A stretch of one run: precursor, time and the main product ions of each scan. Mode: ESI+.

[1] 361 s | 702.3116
1) [184.0728, 0.250]
2) [264.2680, 0.060]
3) [265.2712, 0.056]
4) [266.2810, 0.025]
5) [308.3013, 0.026]
6) [311.2550, 0.024]
7) [313.2743, 0.040]
8) [339.2896, 0.135]
9) [364.2572, 0.062]
10) [390.2787, 0.039]
11) [419.2469, 0.021]
12) [503.4886, 0.031]
13) [522.5201, 0.081]
14) [523.4733, 0.025]
15) [561.4872, 1.000]
16) [604.5381, 0.041]
17) [683.5432, 0.027]
18) [684.5566, 0.226]
19) [685.4482, 0.020]
20) [685.4843, 0.021]

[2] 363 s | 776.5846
1) [184.0733, 0.149]
2) [577.5163, 0.045]
3) [591.5327, 1.000]
4) [635.5035, 0.073]

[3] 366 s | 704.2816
1) [124.9990, 0.022]
2) [184.0731, 1.000]
3) [185.0764, 0.132]
4) [686.5689, 0.030]

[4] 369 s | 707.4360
1) [86.0980, 0.021]
2) [125.0000, 0.047]
3) [184.0730, 1.000]
4) [185.0759, 0.390]
5) [578.5207, 0.033]
6) [705.2830, 0.090]

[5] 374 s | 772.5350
1) [184.0730, 0.010]
2) [290.2855, 0.008]
3) [336.2888, 0.037]
4) [339.2897, 0.215]
5) [385.2739, 0.331]
6) [388.2606, 0.168]
7) [434.2655, 0.019]
8) [506.2873, 0.009]
9) [508.2818, 0.027]
10) [587.5356, 0.022]
11) [629.5386, 0.012]
12) [631.5061, 0.127]
13) [754.5259, 0.022]
14) [770.0665, 0.010]
15) [772.5322, 1.000]

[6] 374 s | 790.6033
1) [184.0730, 0.135]
2) [603.5299, 0.043]
3) [604.5350, 0.057]
4) [605.5413, 0.353]
5) [649.5156, 0.191]
6) [732.5516, 1.000]

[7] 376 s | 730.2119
1) [124.9999, 0.025]
2) [184.0729, 1.000]
3) [185.0762, 0.078]
4) [308.2950, 0.047]
5) [588.5107, 0.056]
6) [589.5156, 0.097]
7) [712.5556, 0.041]
8) [712.5847, 0.052]

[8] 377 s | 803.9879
1) [184.0734, 1.000]
2) [603.5356, 0.151]
3) [604.5286, 0.182]
4) [604.5446, 0.119]
5) [605.6010, 0.059]
6) [617.5473, 0.153]
7) [618.5501, 0.917]
8) [619.5219, 0.043]
9) [621.4587, 0.125]
10) [621.4872, 0.175]
11) [621.5084, 0.068]
12) [623.6047, 0.140]
13) [623.6440, 0.043]
14) [688.6128, 0.154]
15) [745.4542, 0.065]
16) [745.4766, 0.103]
17) [745.4984, 0.118]
18) [782.5748, 0.145]
19) [783.5613, 0.112]
20) [783.5944, 0.083]
21) [784.5619, 0.125]
22) [786.5576, 0.048]

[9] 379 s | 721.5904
1) [184.0727, 1.000]
2) [185.0761, 0.191]
3) [186.0774, 0.048]
4) [524.4717, 0.068]
5) [577.5125, 0.062]
6) [578.5193, 0.868]
7) [580.5294, 0.035]
8) [606.5513, 0.028]
9) [704.5358, 0.065]

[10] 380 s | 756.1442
1) [146.9810, 0.079]
2) [184.0721, 1.000]
3) [550.4890, 0.107]
4) [571.4719, 0.099]
5) [572.4668, 0.187]
6) [572.4900, 0.082]
7) [573.4736, 0.076]
8) [599.4973, 0.044]
9) [612.5299, 0.053]
10) [627.5576, 0.054]
11) [696.4411, 0.109]
12) [696.4694, 0.236]
13) [696.4980, 0.032]
14) [697.4554, 0.078]
15) [728.5007, 0.063]
16) [729.5070, 0.035]
17) [732.5446, 0.067]
18) [754.4979, 0.035]

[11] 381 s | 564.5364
1) [120.9922, 0.025]
2) [250.2587, 0.027]
3) [262.2507, 0.498]
4) [264.2699, 0.032]
5) [280.2583, 0.084]
6) [516.5145, 0.026]
7) [528.5038, 0.065]
8) [546.5219, 1.000]
9) [547.3809, 0.060]
10) [564.5280, 0.362]

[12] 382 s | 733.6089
1) [125.0001, 0.043]
2) [184.0728, 1.000]
3) [185.0760, 0.324]
4) [731.2122, 0.076]

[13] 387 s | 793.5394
1) [184.0734, 0.043]
2) [605.5442, 0.045]
3) [606.5496, 0.384]
4) [607.5530, 0.365]
5) [608.5576, 1.000]
6) [650.5189, 0.059]
7) [651.5274, 0.053]
8) [652.5273, 0.294]

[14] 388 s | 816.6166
1) [184.0728, 0.106]
2) [389.3036, 0.021]
3) [631.5631, 1.000]
4) [675.5317, 0.332]
5) [758.5672, 0.891]

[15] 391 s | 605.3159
1) [117.0108, 0.049]
2) [347.1720, 0.010]
3) [441.2936, 0.008]
4) [575.3022, 0.330]
5) [605.3143, 1.000]

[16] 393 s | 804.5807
1) [184.0732, 0.168]
2) [605.5490, 0.302]
3) [621.4791, 0.028]
4) [745.4778, 0.027]
5) [746.5673, 1.000]

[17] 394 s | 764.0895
1) [184.0747, 0.654]
2) [388.2810, 0.054]
3) [566.5416, 0.121]
4) [578.5043, 0.064]
5) [578.5238, 0.075]
6) [579.5281, 0.088]
7) [584.5522, 0.066]
8) [601.5041, 0.052]
9) [601.5262, 0.081]
10) [602.5212, 0.072]
11) [606.5552, 0.088]
12) [623.4982, 1.000]
13) [706.5328, 0.075]
14) [721.4745, 0.284]
15) [728.5807, 0.134]
16) [746.5491, 0.082]
17) [746.5799, 0.090]
18) [746.6162, 0.221]
19) [747.5765, 0.082]
20) [758.5736, 0.106]
21) [759.5502, 0.106]
22) [764.0847, 0.051]

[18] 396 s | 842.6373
1) [184.0729, 0.099]
2) [657.5762, 0.460]
3) [701.5471, 0.028]
4) [784.5809, 1.000]

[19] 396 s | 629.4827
1) [149.0758, 0.030]
2) [380.3838, 0.033]
3) [422.3985, 0.159]
4) [497.8591, 0.023]
5) [499.4265, 1.000]
6) [611.4728, 0.369]
7) [629.4889, 0.311]

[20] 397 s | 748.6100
1) [184.0727, 0.046]
2) [266.2833, 0.057]
3) [279.2672, 0.067]
4) [364.2596, 0.709]
5) [385.2718, 1.000]
6) [438.2972, 0.030]
7) [508.2809, 0.135]
8) [607.5048, 0.466]
9) [730.5123, 0.084]
10) [746.1312, 0.036]

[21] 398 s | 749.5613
1) [266.2827, 0.037]
2) [267.2870, 0.024]
3) [279.2670, 0.040]
4) [280.2709, 0.030]
5) [364.2595, 0.497]
6) [365.2638, 0.379]
7) [385.2725, 0.801]
8) [386.2761, 1.000]
9) [508.2806, 0.055]
10) [509.2828, 0.087]
11) [607.5062, 0.041]
12) [608.5091, 0.478]
13) [731.5171, 0.081]
14) [747.1381, 0.032]

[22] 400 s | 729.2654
1) [184.0732, 0.072]
2) [264.2691, 0.419]
3) [265.2708, 0.150]
4) [282.2766, 0.041]
5) [283.2785, 0.023]
6) [530.5364, 0.098]
7) [531.5292, 0.054]
8) [532.5444, 0.039]
9) [547.5111, 0.062]
10) [548.5362, 0.412]
11) [549.5421, 0.502]
12) [566.5455, 0.120]
13) [567.5041, 0.024]
14) [567.5505, 0.254]
15) [710.5884, 0.632]
16) [711.5939, 1.000]

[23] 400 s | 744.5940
1) [184.0730, 0.073]
2) [236.2367, 0.030]
3) [252.2685, 0.026]
4) [264.2684, 0.154]
5) [282.2794, 0.020]
6) [534.5217, 0.065]
7) [546.5225, 0.350]
8) [548.5362, 0.046]
9) [564.5331, 0.411]
10) [582.5436, 0.044]
11) [602.5210, 0.031]
12) [603.5245, 0.213]
13) [726.5852, 1.000]
14) [744.5870, 0.717]

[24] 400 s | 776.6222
1) [184.0733, 0.180]
2) [339.2894, 0.140]
3) [340.2928, 0.102]
4) [341.2965, 0.057]
5) [385.2718, 0.566]
6) [386.2766, 1.000]
7) [387.2787, 0.698]
8) [390.2751, 0.335]
9) [391.2787, 0.512]
10) [392.2812, 0.273]
11) [480.3099, 0.062]
12) [509.2800, 0.065]
13) [510.2852, 0.058]
14) [591.5331, 0.225]
15) [633.5189, 0.038]
16) [634.5222, 0.090]
17) [635.5278, 0.691]
18) [718.5707, 0.899]
19) [758.5377, 0.093]

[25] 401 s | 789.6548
1) [184.0732, 0.184]
2) [603.5306, 0.106]
3) [604.5349, 1.000]
4) [605.5508, 0.047]
5) [730.4771, 0.021]
6) [731.6027, 0.714]

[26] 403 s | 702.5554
1) [311.2578, 0.620]
2) [312.2599, 1.000]
3) [313.2634, 0.617]
4) [314.2770, 0.072]
5) [315.2795, 0.046]
6) [339.2896, 0.070]
7) [340.2898, 0.116]
8) [341.2942, 0.072]
9) [362.2381, 0.038]
10) [363.2494, 0.050]
11) [364.2558, 0.052]
12) [389.2661, 0.060]
13) [390.2771, 0.386]
14) [391.2775, 0.605]
15) [392.2834, 0.374]
16) [435.2645, 0.075]
17) [436.2771, 0.056]
18) [466.3131, 0.036]
19) [559.5089, 0.086]
20) [560.5133, 0.126]
21) [561.5119, 0.745]
22) [684.5231, 0.098]

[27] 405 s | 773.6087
1) [184.0732, 0.800]
2) [185.0769, 0.132]
3) [263.2384, 0.036]
4) [312.2671, 0.040]
5) [313.2729, 0.421]
6) [314.2764, 0.324]
7) [337.2731, 0.318]
8) [338.2761, 0.285]
9) [339.2871, 0.085]
10) [340.2919, 0.075]
11) [575.5054, 0.237]
12) [576.5040, 1.000]
13) [593.5196, 0.039]
14) [594.5100, 0.319]
15) [755.5955, 0.053]
16) [755.6241, 0.037]
17) [756.5935, 0.031]
18) [771.1222, 0.031]

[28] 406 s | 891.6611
1) [264.2667, 0.063]
2) [265.2708, 0.034]
3) [588.5393, 0.022]
4) [613.6111, 0.063]
5) [630.6229, 0.034]
6) [631.6212, 0.174]
7) [649.6270, 0.041]
8) [706.5807, 0.021]
9) [760.5723, 0.021]
10) [792.6693, 0.033]
11) [793.6698, 1.000]
12) [811.6788, 0.259]
13) [873.6157, 0.027]

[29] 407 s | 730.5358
1) [184.0710, 0.024]
2) [264.2665, 0.151]
3) [265.2704, 0.150]
4) [266.2729, 0.050]
5) [531.5295, 0.029]
6) [532.5350, 0.083]
7) [534.5450, 0.022]
8) [548.5363, 0.054]
9) [549.5407, 0.113]
10) [550.5419, 0.290]
11) [568.5499, 0.035]
12) [589.5161, 0.296]
13) [711.5923, 0.060]
14) [712.5969, 1.000]

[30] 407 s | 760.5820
1) [86.0969, 0.013]
2) [124.9992, 0.028]
3) [184.0714, 0.241]
4) [184.8550, 0.017]
5) [184.9631, 0.010]
6) [185.0636, 0.030]
7) [185.1664, 0.014]
8) [478.3242, 0.011]
9) [496.3379, 0.034]
10) [504.3422, 0.013]
11) [522.3525, 0.007]
12) [577.5154, 0.012]
13) [758.1580, 0.099]
14) [760.5781, 1.000]

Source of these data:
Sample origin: Mus musculus
Material: sciatic nerve
Strain: C57BL/6
Time: 16 weeks of age
Treatment: high-fat diet plus streptozotocin
Study: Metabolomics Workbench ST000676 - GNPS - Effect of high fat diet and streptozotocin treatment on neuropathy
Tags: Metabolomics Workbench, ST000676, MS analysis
